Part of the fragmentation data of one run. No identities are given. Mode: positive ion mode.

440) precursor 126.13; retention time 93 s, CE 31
```
ion 109.09: 999
```

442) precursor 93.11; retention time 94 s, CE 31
```
ion 75.04: 999
ion 57.19: 118
```

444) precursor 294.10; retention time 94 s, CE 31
```
ion 276.14: 999
```

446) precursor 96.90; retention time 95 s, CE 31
```
ion 69.16: 999
ion 79.19: 932
ion 55.24: 314
ion 97.05: 102
ion 67.19: 74
ion 70.15: 46
```

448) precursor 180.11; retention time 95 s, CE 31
```
ion 137.10: 999
ion 180.11: 530
ion 163.08: 433
ion 135.10: 311
ion 162.05: 300
ion 110.14: 277
ion 138.21: 144
ion 134.11: 134
ion 133.09: 111
ion 161.05: 48
ion 165.18: 43
ion 152.10: 26
ion 149.05: 21
```

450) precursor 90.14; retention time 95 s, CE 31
```
ion 72.12: 999
ion 62.00: 824
ion 61.17: 257
ion 90.13: 88
ion 73.16: 36
```

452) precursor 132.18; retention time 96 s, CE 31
```
ion 86.17: 999
```

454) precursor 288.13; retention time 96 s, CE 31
```
ion 270.14: 999
```

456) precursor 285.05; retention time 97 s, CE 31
```
ion 153.14: 999
```

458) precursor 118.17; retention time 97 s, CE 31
```
ion 72.10: 999
```

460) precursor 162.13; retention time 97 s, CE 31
```
ion 144.01: 999
ion 116.08: 378
ion 90.21: 134
```

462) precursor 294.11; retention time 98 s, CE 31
```
ion 276.17: 999
```

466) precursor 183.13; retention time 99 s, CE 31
```
ion 155.05: 999
ion 135.13: 99
ion 136.11: 89
ion 165.08: 84
ion 164.06: 84
ion 156.08: 80
ion 134.14: 58
ion 126.05: 55
ion 105.05: 38
ion 151.09: 26
ion 152.12: 24
ion 137.18: 23
```

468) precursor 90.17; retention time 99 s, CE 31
```
ion 61.89: 999
ion 72.15: 997
ion 60.28: 24
ion 58.19: 24
```

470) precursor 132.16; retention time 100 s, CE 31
```
ion 86.11: 999
```

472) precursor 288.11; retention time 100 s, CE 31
```
ion 270.13: 999
```

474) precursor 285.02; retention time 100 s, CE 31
```
ion 153.06: 999
```

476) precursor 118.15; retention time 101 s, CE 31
```
ion 72.13: 999
```

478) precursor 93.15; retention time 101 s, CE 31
```
ion 75.10: 999
ion 57.07: 107
```

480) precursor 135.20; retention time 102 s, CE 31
```
ion 89.19: 999
ion 107.06: 22
```

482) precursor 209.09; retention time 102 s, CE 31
```
ion 192.14: 999
```

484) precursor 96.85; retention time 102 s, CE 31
```
ion 69.17: 999
ion 79.12: 750
ion 55.22: 481
ion 67.50: 141
```

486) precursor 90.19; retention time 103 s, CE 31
```
ion 72.04: 999
ion 62.09: 626
ion 61.40: 563
```

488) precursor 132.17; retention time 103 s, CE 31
```
ion 86.10: 999
```

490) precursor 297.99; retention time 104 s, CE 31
```
ion 152.13: 999
ion 166.07: 112
```

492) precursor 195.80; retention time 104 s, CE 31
```
ion 163.98: 999
ion 133.19: 175
ion 89.16: 152
ion 177.06: 125
ion 178.06: 99
ion 151.17: 66
ion 163.18: 61
ion 149.07: 57
ion 70.08: 49
ion 138.18: 32
ion 167.07: 25
ion 179.05: 23
ion 150.21: 21
```

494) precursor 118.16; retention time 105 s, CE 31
```
ion 72.10: 999
```

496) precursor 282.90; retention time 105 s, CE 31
```
ion 137.04: 999
ion 239.06: 26
ion 237.12: 25
ion 266.03: 20
```

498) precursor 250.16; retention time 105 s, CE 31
```
ion 136.10: 999
ion 231.00: 42
ion 137.15: 35
ion 232.06: 30
```

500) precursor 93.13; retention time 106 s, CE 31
```
ion 75.12: 999
ion 57.07: 109
```

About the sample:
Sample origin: Rattus norvegicus
Acquired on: Thermo Q Exactive Orbitrap
Method: positive mode, reversed phase C18-PFP
Material: brain tissue
Sample: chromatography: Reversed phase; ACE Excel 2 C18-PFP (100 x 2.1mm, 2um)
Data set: Cocaine administration and withdrawal
